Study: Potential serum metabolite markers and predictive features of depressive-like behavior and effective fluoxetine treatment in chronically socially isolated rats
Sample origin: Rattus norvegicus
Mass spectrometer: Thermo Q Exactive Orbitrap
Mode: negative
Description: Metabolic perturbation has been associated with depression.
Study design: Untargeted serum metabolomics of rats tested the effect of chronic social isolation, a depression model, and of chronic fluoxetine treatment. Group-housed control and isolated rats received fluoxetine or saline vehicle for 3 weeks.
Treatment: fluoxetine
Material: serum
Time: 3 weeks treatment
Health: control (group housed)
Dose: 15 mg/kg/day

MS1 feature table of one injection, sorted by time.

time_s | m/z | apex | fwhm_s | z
619 | 155.875 | 2.3e5 | 16 | -
619 | 232.931 | 1.5e5 | 29 | 1
619 | 540.330 | 1.1e5 | 20 | 1
619 | 157.873 | 9.4e4 | 16 | -
619 | 271.067 | 7.9e4 | 10 | -
619 | 156.068 | 6.7e4 | 16 | -
619 | 340.960 | 6.0e4 | 13 | -
619 | 568.362 | 5.8e4 | 16 | -
619 | 221.031 | 5.4e4 | 56 | -
619 | 564.331 | 4.9e4 | 23 | -
619 | 233.930 | 4.6e4 | 16 | -
619 | 92.975 | 4.5e4 | 30 | -
619 | 162.983 | 4.4e4 | 16 | -
619 | 160.898 | 4.3e4 | 16 | -
619 | 588.330 | 3.8e4 | 16 | -
619 | 293.176 | 3.7e4 | 23 | -
619 | 178.881 | 3.7e4 | 20 | -
619 | 108.903 | 3.4e4 | 23 | -
619 | 203.937 | 3.0e4 | 16 | -
619 | 566.346 | 2.6e4 | 13 | -
619 | 127.016 | 2.4e4 | 20 | -
619 | 110.900 | 2.0e4 | 16 | -
619 | 376.225 | 1.4e4 | 16 | -
623 | 134.866 | 3.4e5 | 23 | -
623 | 187.862 | 3.0e5 | 13 | -
623 | 190.929 | 2.1e5 | 33 | -
623 | 189.859 | 1.8e5 | 13 | -
623 | 166.834 | 9.8e4 | 13 | -
623 | 141.869 | 8.2e4 | 13 | -
623 | 159.880 | 6.5e4 | 13 | -
623 | 135.037 | 6.2e4 | 16 | -
623 | 143.866 | 5.3e4 | 13 | -
623 | 390.870 | 4.5e4 | 13 | -
623 | 129.937 | 2.7e4 | 20 | -
623 | 159.067 | 2.6e4 | 20 | -
623 | 174.042 | 2.3e4 | 13 | -
623 | 88.041 | 2.3e4 | 16 | -
623 | 102.950 | 2.2e4 | 20 | -
623 | 122.001 | 1.9e4 | 20 | -
623 | 82.946 | 1.6e4 | 16 | -
626 | 132.869 | 5.2e5 | 13 | -
626 | 100.947 | 3.6e5 | 13 | -
626 | 118.905 | 1.6e5 | 39 | -
626 | 130.052 | 9.3e4 | 16 | -
626 | 192.989 | 5.7e4 | 16 | -
626 | 89.034 | 5.3e4 | 20 | -
626 | 130.931 | 3.9e4 | 26 | -
626 | 224.050 | 2.1e4 | 49 | -
626 | 69.009 | 1.6e4 | 13 | -
626 | 118.017 | 1.6e4 | 13 | -
629 | 116.930 | 5.3e5 | 16 | -
629 | 116.073 | 1.7e5 | 26 | -
629 | 66.010 | 9.2e4 | 23 | -
629 | 229.937 | 9.2e4 | 20 | -
629 | 229.953 | 9.0e4 | 16 | -
629 | 221.013 | 8.2e4 | 16 | -
629 | 83.025 | 7.8e4 | 33 | -
629 | 117.930 | 5.5e4 | 16 | -
629 | 96.961 | 4.1e4 | 16 | -
629 | 146.967 | 3.7e4 | 13 | -
629 | 146.984 | 3.0e4 | 13 | -
629 | 114.935 | 2.6e4 | 16 | -
629 | 187.098 | 2.4e4 | 26 | -
629 | 183.005 | 1.7e4 | 16 | -
629 | 121.006 | 1.6e4 | 23 | -
632 | 100.935 | 3.9e5 | 10 | -
632 | 132.068 | 3.1e5 | 10 | -
632 | 144.925 | 2.8e5 | 10 | -
632 | 115.922 | 2.6e5 | 10 | -
632 | 99.927 | 2.4e5 | 10 | -
632 | 278.124 | 1.7e5 | 20 | 1
632 | 157.013 | 8.7e4 | 23 | -
632 | 138.032 | 4.4e4 | 20 | -
632 | 89.036 | 3.3e4 | 16 | -
632 | 174.957 | 2.8e4 | 16 | -
639 | 280.908 | 1.3e5 | 23 | -
639 | 81.046 | 1.1e5 | 10 | -
639 | 125.037 | 9.9e4 | 10 | -
642 | 118.932 | 4.8e5 | 20 | -
642 | 552.762 | 4.7e5 | 10 | -
642 | 720.686 | 3.9e5 | 10 | -
642 | 884.613 | 3.4e5 | 10 | -
642 | 804.648 | 3.1e5 | 10 | -
642 | 424.870 | 1.9e5 | 16 | -
642 | 340.908 | 1.8e5 | 16 | -
642 | 120.929 | 1.4e5 | 16 | -
642 | 364.869 | 1.2e5 | 16 | -
642 | 370.815 | 1.2e5 | 16 | -
642 | 245.114 | 1.2e5 | 13 | -
642 | 508.831 | 1.1e5 | 16 | -
642 | 286.853 | 1.1e5 | 16 | -
642 | 454.776 | 9.6e4 | 13 | -
642 | 532.792 | 9.6e4 | 16 | -
642 | 538.737 | 9.5e4 | 13 | -
642 | 448.831 | 9.4e4 | 16 | -
642 | 592.793 | 8.4e4 | 13 | -
642 | 394.859 | 8.2e4 | 13 | -
642 | 622.699 | 7.4e4 | 13 | -
642 | 540.735 | 7.3e4 | 16 | -
642 | 218.992 | 7.1e4 | 23 | -
642 | 676.755 | 7.0e4 | 13 | -
642 | 372.812 | 6.7e4 | 13 | -
642 | 624.697 | 6.5e4 | 13 | -
642 | 616.754 | 6.2e4 | 13 | -
642 | 456.774 | 6.1e4 | 13 | -
642 | 309.023 | 5.9e4 | 26 | -
642 | 288.851 | 5.6e4 | 13 | -
642 | 342.906 | 5.6e4 | 13 | -
642 | 170.971 | 5.0e4 | 13 | -
642 | 706.662 | 4.1e4 | 13 | -
642 | 202.893 | 3.9e4 | 17 | -
642 | 450.829 | 3.6e4 | 16 | -
642 | 534.790 | 3.6e4 | 13 | -
642 | 217.120 | 3.1e4 | 17 | -
642 | 618.752 | 2.9e4 | 13 | -
642 | 126.032 | 2.3e4 | 43 | -
646 | 636.724 | 5.3e5 | 10 | -
646 | 457.987 | 4.0e5 | 10 | -
646 | 384.839 | 3.7e5 | 13 | -
646 | 290.065 | 3.5e5 | 13 | -
646 | 128.954 | 1.8e5 | 13 | -
646 | 128.953 | 1.7e5 | 13 | -
646 | 256.947 | 1.4e5 | 16 | -
646 | 129.000 | 1.4e5 | 16 | -
646 | 128.944 | 9.6e4 | 10 | -
646 | 128.952 | 9.5e4 | 13 | -
646 | 142.976 | 9.3e4 | 13 | -
646 | 89.048 | 8.9e4 | 26 | -
646 | 196.947 | 8.4e4 | 23 | -
646 | 132.963 | 8.1e4 | 16 | -
646 | 700.715 | 5.8e4 | 16 | -
646 | 145.951 | 4.7e4 | 23 | -
646 | 366.867 | 3.2e4 | 16 | -
646 | 104.045 | 3.2e4 | 62 | -
646 | 470.875 | 2.6e4 | 16 | -
649 | 146.083 | 3.8e5 | 16 | -
649 | 277.086 | 3.4e5 | 10 | -
649 | 98.908 | 1.4e4 | 39 | -
652 | 754.825 | 3.3e5 | 10 | 2
652 | 159.078 | 1.4e5 | 10 | -
652 | 263.097 | 1.2e5 | 13 | -
656 | 92.035 | 5.1e5 | 30 | -
656 | 71.014 | 4.3e5 | 36 | -
656 | 115.053 | 1.3e5 | 10 | -
656 | 290.088 | 4.3e4 | 23 | -
656 | 217.012 | 4.2e4 | 26 | -
656 | 102.950 | 2.0e4 | 16 | -
656 | 241.974 | 1.8e4 | 16 | -
656 | 188.950 | 1.6e4 | 13 | -
656 | 541.334 | 1.5e4 | 16 | -
656 | 144.039 | 1.3e4 | 13 | -
656 | 122.001 | 1.3e4 | 13 | -
656 | 188.934 | 1.2e4 | 13 | -
659 | 129.057 | 4.2e5 | 88 | -
659 | 243.968 | 3.2e5 | 23 | -
659 | 166.030 | 2.7e5 | 10 | -
659 | 132.068 | 2.2e5 | 10 | -
659 | 86.000 | 2.0e5 | 13 | -
659 | 190.929 | 1.9e5 | 26 | -
659 | 157.013 | 1.8e5 | 16 | -
659 | 201.039 | 1.5e5 | 13 | -
659 | 73.971 | 1.0e5 | 36 | -
659 | 251.077 | 3.4e4 | 20 | -
659 | 178.881 | 2.8e4 | 23 | -
659 | 267.072 | 2.3e4 | 13 | -
659 | 140.036 | 2.3e4 | 16 | -
659 | 96.961 | 1.7e4 | 13 | -
659 | 194.925 | 1.7e4 | 20 | -
659 | 273.146 | 1.4e4 | 13 | -
659 | 114.935 | 1.3e4 | 13 | -
659 | 127.041 | 1.0e4 | 13 | -
662 | 89.022 | 3.4e5 | 72 | -
662 | 132.869 | 1.9e5 | 20 | -
662 | 155.875 | 9.3e4 | 20 | -
662 | 174.003 | 4.5e4 | 20 | -
662 | 138.021 | 3.3e4 | 53 | -
662 | 174.957 | 2.5e4 | 26 | -
662 | 183.005 | 1.8e4 | 26 | -
662 | 121.006 | 1.3e4 | 13 | -
662 | 129.032 | 9.4e3 | 13 | -
665 | 215.033 | 2.5e5 | 16 | -
665 | 186.089 | 2.1e5 | 10 | -
665 | 98.950 | 1.8e5 | 20 | -
665 | 315.093 | 9.8e4 | 16 | -
665 | 235.926 | 7.6e4 | 49 | -
665 | 217.030 | 7.2e4 | 10 | -
665 | 100.947 | 6.8e4 | 20 | -
665 | 136.864 | 6.0e4 | 16 | -
665 | 96.010 | 5.1e4 | 26 | -
665 | 191.057 | 4.1e4 | 23 | -
665 | 82.955 | 3.7e4 | 23 | -
665 | 245.053 | 3.6e4 | 13 | -
665 | 342.119 | 2.5e4 | 20 | -
665 | 131.047 | 2.4e4 | 23 | -
665 | 84.952 | 1.6e4 | 20 | -
669 | 86.000 | 2.4e5 | 13 | -
669 | 207.969 | 2.1e5 | 13 | -
669 | 221.013 | 1.1e5 | 13 | -
669 | 66.010 | 8.9e4 | 23 | -
669 | 99.927 | 7.8e4 | 23 | -
669 | 112.042 | 6.9e4 | 20 | -
669 | 171.948 | 6.5e4 | 20 | -
669 | 83.025 | 6.4e4 | 29 | -
669 | 196.074 | 6.3e4 | 13 | -
669 | 190.019 | 5.8e4 | 20 | -
669 | 289.973 | 5.7e4 | 13 | -
669 | 173.963 | 4.7e4 | 23 | -
669 | 93.010 | 4.4e4 | 62 | -
669 | 89.031 | 4.4e4 | 39 | -
669 | 127.016 | 3.8e4 | 26 | -
669 | 155.953 | 3.6e4 | 20 | -
669 | 135.972 | 3.1e4 | 16 | -
669 | 126.021 | 2.9e4 | 20 | -
669 | 201.958 | 2.6e4 | 16 | -
669 | 82.030 | 2.2e4 | 20 | -
672 | 195.052 | 4.3e5 | 13 | -
672 | 125.006 | 4.3e5 | 10 | -
672 | 159.078 | 1.2e5 | 10 | -
672 | 89.048 | 7.5e4 | 26 | -
672 | 89.007 | 2.2e4 | 13 | -
672 | 166.015 | 2.2e4 | 23 | -
672 | 173.083 | 2.2e4 | 26 | -
675 | 203.018 | 8.3e4 | 26 | -
681 | 292.987 | 5.4e5 | 42 | -
681 | 225.000 | 4.4e5 | 42 | -
681 | 113.019 | 3.2e5 | 19 | -
681 | 112.979 | 2.7e5 | 16 | -
681 | 452.956 | 2.4e5 | 26 | -
681 | 862.853 | 1.5e5 | 29 | -
681 | 113.234 | 1.3e5 | 29 | -
681 | 719.859 | 9.0e4 | 36 | -
681 | 112.962 | 8.1e4 | 32 | -
681 | 112.968 | 6.5e4 | 16 | -
685 | 360.974 | 4.7e5 | 42 | -
685 | 861.350 | 4.1e5 | 26 | -
685 | 496.949 | 3.8e5 | 39 | -
685 | 80.544 | 3.7e5 | 16 | -
685 | 629.900 | 3.5e5 | 32 | -
685 | 794.865 | 3.5e5 | 32 | -
685 | 309.068 | 2.9e5 | 13 | -
685 | 112.053 | 2.8e5 | 19 | -
685 | 564.937 | 2.6e5 | 39 | -
685 | 833.862 | 2.4e5 | 20 | -
685 | 658.390 | 2.0e5 | 20 | -
685 | 79.239 | 2.0e5 | 32 | -
685 | 104.955 | 1.9e5 | 52 | -
685 | 794.364 | 1.9e5 | 20 | -
685 | 644.905 | 1.8e5 | 36 | -
685 | 62.241 | 1.7e5 | 36 | -
685 | 96.236 | 1.5e5 | 32 | -
685 | 651.870 | 1.1e5 | 32 | -
685 | 72.988 | 9.1e4 | 36 | -
685 | 69.212 | 8.7e4 | 20 | -
685 | 630.401 | 8.6e4 | 26 | -
685 | 147.228 | 8.4e4 | 32 | -
685 | 202.930 | 7.1e4 | 26 | -
685 | 714.844 | 7.0e4 | 33 | -
685 | 76.767 | 6.4e4 | 26 | -
685 | 224.078 | 5.0e4 | 29 | -
685 | 84.320 | 4.7e4 | 20 | -
688 | 112.993 | 3.4e5 | 23 | -
688 | 127.002 | 3.0e5 | 42 | -
688 | 316.963 | 2.9e5 | 36 | -
688 | 180.966 | 2.6e5 | 33 | -
688 | 248.971 | 2.0e5 | 29 | -
688 | 100.935 | 2.0e5 | 33 | -
688 | 113.001 | 1.9e5 | 20 | -
688 | 595.906 | 1.8e5 | 29 | -
688 | 194.989 | 1.7e5 | 23 | -
688 | 248.943 | 1.5e5 | 23 | -
688 | 144.925 | 1.4e5 | 20 | -
688 | 248.981 | 7.9e4 | 36 | -
688 | 161.023 | 6.2e4 | 16 | -
688 | 144.047 | 5.2e4 | 296 | -
691 | 765.874 | 4.9e5 | 23 | -
691 | 799.868 | 3.7e5 | 26 | -
691 | 84.991 | 3.3e5 | 42 | -
691 | 766.376 | 1.5e5 | 26 | -
691 | 76.767 | 1.0e5 | 23 | -
691 | 753.853 | 8.2e4 | 23 | -
691 | 814.872 | 8.0e4 | 29 | -
691 | 659.894 | 7.2e4 | 36 | -
691 | 164.224 | 6.8e4 | 16 | -
691 | 248.856 | 5.5e4 | 26 | -
695 | 738.888 | 5.1e5 | 29 | -
695 | 589.399 | 4.9e5 | 32 | -
695 | 554.904 | 4.8e5 | 26 | -
695 | 663.893 | 4.1e5 | 26 | -
695 | 428.961 | 4.0e5 | 42 | -
695 | 697.886 | 3.8e5 | 29 | -
695 | 112.955 | 3.2e5 | 42 | -
695 | 806.876 | 2.7e5 | 29 | -
695 | 71.014 | 2.7e5 | 26 | -
695 | 632.924 | 2.3e5 | 39 | -
695 | 88.099 | 2.1e5 | 29 | -
695 | 112.974 | 2.0e5 | 36 | -
695 | 113.020 | 1.9e5 | 20 | -
695 | 894.841 | 1.8e5 | 29 | -
695 | 867.855 | 1.6e5 | 23 | -
695 | 65.434 | 1.4e5 | 36 | -
695 | 664.395 | 1.4e5 | 26 | -
695 | 698.389 | 1.4e5 | 32 | -
695 | 154.997 | 1.3e5 | 39 | -
695 | 800.369 | 1.3e5 | 26 | -
695 | 130.088 | 1.2e5 | 52 | -
695 | 112.998 | 1.2e5 | 39 | -
695 | 874.863 | 1.1e5 | 32 | -
695 | 610.912 | 9.5e4 | 29 | -
695 | 163.026 | 7.4e4 | 20 | -
695 | 671.905 | 6.6e4 | 26 | -
695 | 685.865 | 6.4e4 | 33 | -
695 | 180.909 | 4.7e4 | 23 | -
698 | 112.995 | 2.3e5 | 29 | -
698 | 158.016 | 1.6e5 | 49 | -
698 | 555.405 | 1.4e5 | 26 | -
698 | 712.893 | 1.3e5 | 26 | -
698 | 170.945 | 1.1e5 | 42 | -
698 | 617.877 | 1.0e5 | 26 | -
698 | 108.008 | 7.6e4 | 32 | -
698 | 319.955 | 7.4e4 | 16 | -
701 | 112.981 | 3.8e5 | 36 | -
701 | 74.025 | 2.3e5 | 23 | -
701 | 113.001 | 2.2e5 | 16 | -
701 | 732.382 | 1.2e5 | 32 | -
701 | 89.034 | 6.6e4 | 26 | -
701 | 171.028 | 6.4e4 | 45 | -
701 | 308.916 | 6.1e4 | 19 | -
701 | 85.030 | 4.1e4 | 49 | -
704 | 152.061 | 4.4e5 | 10 | -
704 | 102.057 | 2.9e5 | 10 | -
704 | 700.912 | 1.4e5 | 36 | -
704 | 112.996 | 1.3e5 | 36 | -
704 | 787.846 | 5.6e4 | 29 | -
708 | 523.089 | 9.0e4 | 20 | -
708 | 89.014 | 3.0e4 | 36 | -
711 | 144.068 | 5.7e4 | 89 | -
714 | 89.022 | 3.0e5 | 36 | -
714 | 113.026 | 2.3e5 | 109 | -
714 | 850.955 | 9.3e4 | 13 | -
714 | 88.013 | 6.7e4 | 530 | -
714 | 68.995 | 5.1e4 | 16 | -
717 | 189.089 | 5.4e5 | 13 | -
717 | 293.049 | 1.0e5 | 16 | -
717 | 112.956 | 6.7e4 | 16 | -
717 | 125.026 | 4.6e4 | 23 | -
717 | 141.021 | 3.3e4 | 46 | -
717 | 98.026 | 3.2e4 | 16 | -
717 | 161.023 | 2.7e4 | 26 | -
721 | 325.125 | 3.2e5 | 10 | -
721 | 125.037 | 2.1e5 | 10 | -
721 | 101.073 | 1.9e5 | 10 | -
721 | 325.063 | 1.6e5 | 13 | -
721 | 176.057 | 9.6e4 | 10 | -
721 | 89.016 | 6.4e4 | 20 | -
721 | 263.038 | 4.4e4 | 19 | -
721 | 86.025 | 3.4e4 | 19 | -
721 | 151.041 | 2.8e4 | 26 | -
721 | 82.030 | 2.6e4 | 20 | -
724 | 149.995 | 5.0e5 | 46 | -
724 | 387.114 | 3.1e5 | 13 | -
724 | 300.013 | 1.7e5 | 13 | -
724 | 61.988 | 1.7e5 | 16 | -
724 | 166.035 | 1.4e5 | 13 | -
724 | 173.094 | 5.4e4 | 16 | -
724 | 89.015 | 5.4e4 | 23 | -
724 | 280.104 | 4.7e4 | 26 | -
724 | 138.031 | 3.5e4 | 19 | -
730 | 216.049 | 2.7e5 | 20 | -
730 | 272.086 | 2.1e5 | 16 | -
730 | 307.997 | 1.1e5 | 13 | -
730 | 267.021 | 1.1e5 | 10 | -
730 | 261.022 | 5.9e4 | 33 | -
730 | 243.060 | 4.3e4 | 13 | -
730 | 93.010 | 4.1e4 | 155 | -
730 | 335.008 | 4.0e4 | 10 | -
730 | 230.997 | 2.3e4 | 26 | -
730 | 134.001 | 2.0e4 | 20 | -
730 | 94.005 | 1.9e4 | 56 | -
730 | 119.056 | 1.8e4 | 36 | -
730 | 209.055 | 1.7e4 | 13 | -
730 | 128.073 | 1.4e4 | 33 | -
734 | 284.099 | 5.4e5 | 13 | -
734 | 75.009 | 4.8e5 | 23 | -
734 | 114.021 | 4.7e5 | 13 | -
734 | 148.063 | 4.4e5 | 13 | -
734 | 235.067 | 3.7e5 | 13 | -
734 | 240.010 | 3.5e5 | 13 | -
734 | 149.046 | 3.3e5 | 26 | -
734 | 104.040 | 3.1e5 | 10 | -
734 | 145.099 | 2.9e5 | 13 | -
734 | 106.041 | 2.2e5 | 13 | -
734 | 147.031 | 2.2e5 | 13 | -
734 | 176.031 | 2.1e5 | 13 | -
734 | 72.009 | 1.8e5 | 13 | -
734 | 133.015 | 1.8e5 | 13 | -
734 | 161.995 | 1.2e5 | 13 | -
734 | 256.092 | 8.7e4 | 13 | -
734 | 77.029 | 6.6e4 | 13 | -
734 | 203.961 | 6.4e4 | 16 | -
734 | 275.087 | 6.1e4 | 13 | -
